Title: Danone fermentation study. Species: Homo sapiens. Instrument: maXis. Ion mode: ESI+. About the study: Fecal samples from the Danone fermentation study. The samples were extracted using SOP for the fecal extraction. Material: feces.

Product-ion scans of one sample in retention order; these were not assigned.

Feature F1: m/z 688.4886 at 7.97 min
{"msms": [[81.0332,461],[99.0795,342],[117.0917,1000],[150.9998,197],[175.1316,881],[184.8906,207],[186.1247,612],[215.0140,171],[215.1479,161],[223.0715,207],[233.1764,570],[234.1828,166],[273.1913,534],[291.2161,233],[293.2023,171],[302.1983,156],[349.2622,161],[351.0634,161],[407.3379,192],[429.2856,202],[441.2117,368],[497.2784,197],[498.2755,187],[545.3687,254],[660.0288,192],[685.4679,384],[686.4963,415],[688.4895,269]]}

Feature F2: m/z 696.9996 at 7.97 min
{"msms": [[117.0908,615],[118.0925,181],[131.0320,205],[131.0717,161],[151.0186,200],[175.1274,283],[186.1233,317],[213.1134,156],[233.1783,190],[234.1760,171],[244.1713,161],[256.1533,205],[273.1877,566],[282.1862,166],[282.6869,200],[302.2075,400],[321.2530,185],[381.4052,185],[401.2350,161],[435.3444,181],[676.5662,200],[688.4758,181],[689.0096,166],[693.4235,166],[694.4757,293],[694.5431,219],[695.4646,190],[696.9926,1000]]}

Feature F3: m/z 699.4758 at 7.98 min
{"msms": [[99.0819,44],[115.0726,24],[117.0922,118],[142.9611,20],[175.1341,47],[215.1458,27],[244.1617,25],[273.1884,54],[313.2051,29],[331.1582,22],[353.1877,25],[447.3008,41],[459.3227,39],[460.3288,22],[505.3315,21],[523.4285,22],[632.3886,22],[664.5035,30],[679.4579,35],[688.4890,60],[688.9907,26],[689.4846,21],[696.4426,21],[696.7623,23],[696.9379,24],[696.9993,155],[697.4981,83],[699.4769,1000]]}

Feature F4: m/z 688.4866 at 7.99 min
{"msms": [[81.0305,158],[99.0794,152],[117.0913,1000],[118.0934,132],[157.1203,92],[160.1494,77],[175.1313,782],[186.1248,552],[197.0116,143],[215.1429,242],[233.1756,334],[234.1776,79],[244.1708,134],[273.1873,141],[291.2160,79],[292.2213,130],[302.2111,294],[302.7104,105],[331.1994,77],[337.0982,77],[346.9997,77],[360.2536,108],[447.3150,90],[479.2561,114],[487.3177,103],[657.4746,83],[685.4749,231],[686.4966,94]]}

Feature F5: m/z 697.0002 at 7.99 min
{"msms": [[115.0858,249],[117.0900,530],[175.1334,395],[186.1263,195],[215.1474,222],[244.1763,551],[273.1883,465],[302.2141,216],[309.2336,238],[337.0971,222],[360.2458,357],[369.2042,178],[447.8195,184],[459.3165,178],[498.3609,319],[505.3318,270],[506.3335,195],[545.3593,270],[647.9683,184],[676.5635,286],[688.4899,384],[688.9882,319],[689.4929,189],[693.4620,211],[694.4564,265],[694.5258,400],[695.4678,346],[696.9963,1000]]}

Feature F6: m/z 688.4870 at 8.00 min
{"msms": [[81.0309,137],[101.0936,141],[117.0902,1000],[135.1076,104],[169.0142,111],[175.1306,460],[186.1248,443],[204.1556,223],[215.1457,273],[233.1743,299],[244.1647,241],[246.8935,78],[255.1563,80],[273.1840,104],[300.2498,111],[302.2093,117],[345.1665,87],[371.2386,78],[389.2615,72],[390.2593,72],[418.3025,85],[447.2829,147],[504.3377,76],[505.3308,87],[531.3903,93],[545.3737,89],[686.4474,115],[686.6791,82]]}

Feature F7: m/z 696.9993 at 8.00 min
{"msms": [[81.0300,255],[117.0904,658],[157.1076,148],[175.1330,436],[176.1332,152],[186.1194,177],[215.1442,518],[233.1883,239],[237.1173,189],[244.1666,198],[273.1902,395],[291.2184,210],[302.2131,296],[302.7096,165],[313.2087,169],[316.7094,169],[331.2063,177],[349.2319,169],[360.2457,218],[389.2527,518],[545.3843,198],[563.3727,202],[679.5029,185],[694.5231,222],[694.5649,235],[695.0151,284],[695.4974,152],[697.0017,1000]]}

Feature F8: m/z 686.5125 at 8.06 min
{"msms": [[115.0742,351],[117.0910,1000],[119.0892,149],[157.0917,193],[157.1182,141],[166.1304,136],[175.1344,557],[186.1266,459],[187.1235,103],[215.1459,611],[233.1776,255],[244.1700,171],[262.1107,101],[273.1808,103],[317.8130,103],[387.2886,103],[389.2286,103],[447.2893,139],[505.3365,370],[506.3314,125],[561.3677,103],[563.3786,177],[564.3799,109],[680.4559,163],[683.4054,106],[683.4250,125],[684.4998,130],[686.5210,106]]}

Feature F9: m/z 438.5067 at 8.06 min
{"msms": [[85.1040,99],[87.0445,144],[123.1177,147],[137.1280,77],[147.1155,90],[156.0840,109],[163.1178,96],[180.9644,74],[191.0678,61],[192.1788,70],[203.1349,51],[205.1965,64],[233.1786,61],[249.1108,58],[252.1723,93],[255.2128,54],[257.8995,70],[261.2194,77],[283.2333,77],[381.3690,70],[391.3293,64],[410.7738,67],[415.2244,64],[418.4073,67],[423.3830,58],[436.3611,128],[438.5061,1000]]}

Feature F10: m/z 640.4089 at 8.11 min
{"msms": [[87.0442,506],[92.0009,91],[249.1274,88],[258.1727,88],[287.6853,97],[289.1468,107],[291.2228,104],[297.1093,157],[325.2021,365],[326.2135,107],[337.1018,132],[359.2018,101],[365.1006,97],[381.3569,101],[487.3237,126],[515.3557,101],[568.0486,132],[586.4204,104],[637.3719,230],[637.4493,280],[637.5336,343],[637.5903,97],[637.9396,211],[638.3809,113],[638.4254,318],[638.4890,164],[638.5427,157],[640.4135,1000]]}

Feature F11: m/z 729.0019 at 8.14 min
{"msms": [[87.0436,50],[117.0900,146],[127.0783,38],[140.0685,47],[157.1043,49],[179.1057,40],[184.0720,117],[185.1124,42],[215.1494,38],[224.1674,43],[233.1668,45],[244.1702,43],[273.1884,43],[303.2098,58],[313.2102,48],[357.2598,74],[365.1328,47],[429.2784,58],[447.2864,54],[451.1971,42],[669.5923,40],[718.5357,43],[725.5706,98],[726.0214,137],[726.3024,69],[726.5162,179],[727.3946,39],[729.0011,1000]]}

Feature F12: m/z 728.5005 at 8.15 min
{"msms": [[81.0304,62],[87.0422,27],[99.0802,21],[115.0773,30],[117.0908,62],[151.8064,21],[175.1339,89],[215.1497,78],[227.1322,29],[233.1818,67],[244.1678,31],[365.1364,34],[385.2344,20],[390.2799,22],[485.9678,25],[717.4922,26],[718.5098,28],[724.6094,74],[724.9675,70],[725.1888,24],[725.4492,34],[725.5457,64],[725.6099,106],[725.8402,28],[726.0248,124],[726.4563,37],[726.5271,185],[728.5004,1000]]}
